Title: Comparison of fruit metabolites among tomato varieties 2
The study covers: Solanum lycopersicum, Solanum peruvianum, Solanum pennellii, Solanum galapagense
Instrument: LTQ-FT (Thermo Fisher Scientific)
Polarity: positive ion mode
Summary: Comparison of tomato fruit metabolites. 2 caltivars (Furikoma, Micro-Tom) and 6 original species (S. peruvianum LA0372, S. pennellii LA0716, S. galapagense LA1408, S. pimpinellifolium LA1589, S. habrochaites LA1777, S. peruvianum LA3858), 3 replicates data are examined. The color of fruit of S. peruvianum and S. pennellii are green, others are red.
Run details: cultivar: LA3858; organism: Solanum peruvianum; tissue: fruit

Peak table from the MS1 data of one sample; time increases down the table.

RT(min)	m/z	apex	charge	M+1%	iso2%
4.39	810.465	4.0e3	-	-	-
4.42	821.913	6.9e3	-	-	-
4.45	376.035	9.9e3	-	-	-
4.51	1103.720	1.1e4	-	-	-
4.59	266.957	8.0e3	-	-	-
4.59	818.894	4.8e3	-	-	-
4.63	236.184	3.8e4	-	-	-
4.63	1217.570	2.7e4	-	-	-
4.63	215.848	9.2e3	-	-	-
4.65	609.299	6.4e4	-	-	-
4.65	810.447	3.1e4	1	26	-
4.68	265.954	7.8e4	-	-	-
4.68	829.895	2.8e4	-	-	-
4.68	415.449	2.0e4	-	-	-
4.68	1115.064	1.8e4	-	-	-
4.68	1103.709	1.7e4	-	-	-
4.68	609.242	1.5e4	-	-	-
4.68	269.811	1.2e4	-	-	-
4.68	539.613	1.2e4	-	-	-
4.68	812.925	1.1e4	-	-	-
4.68	265.952	9.9e3	-	-	-
4.68	843.458	9.7e3	-	-	-
4.68	539.631	8.7e3	-	-	-
4.68	625.279	8.3e3	-	-	-
4.68	610.314	6.1e3	-	-	-
4.68	236.178	3.6e3	-	-	-
4.71	267.951	7.5e4	-	-	-
4.71	376.039	5.9e4	-	-	-
4.71	570.327	3.2e4	-	-	-
4.71	415.199	2.0e4	-	-	-
4.71	540.948	1.8e4	-	-	-
4.71	313.993	1.7e4	-	-	-
4.71	1361.761	1.3e4	-	-	-
4.71	1102.661	8.8e3	-	-	-
4.71	310.997	7.7e3	-	-	-
4.74	553.265	3.9e4	3	90	-
4.74	359.747	1.3e4	-	-	-
4.79	1495.782	9.4e3	-	-	-
4.79	811.949	5.8e3	-	-	-
4.85	609.336	3.0e3	-	-	-
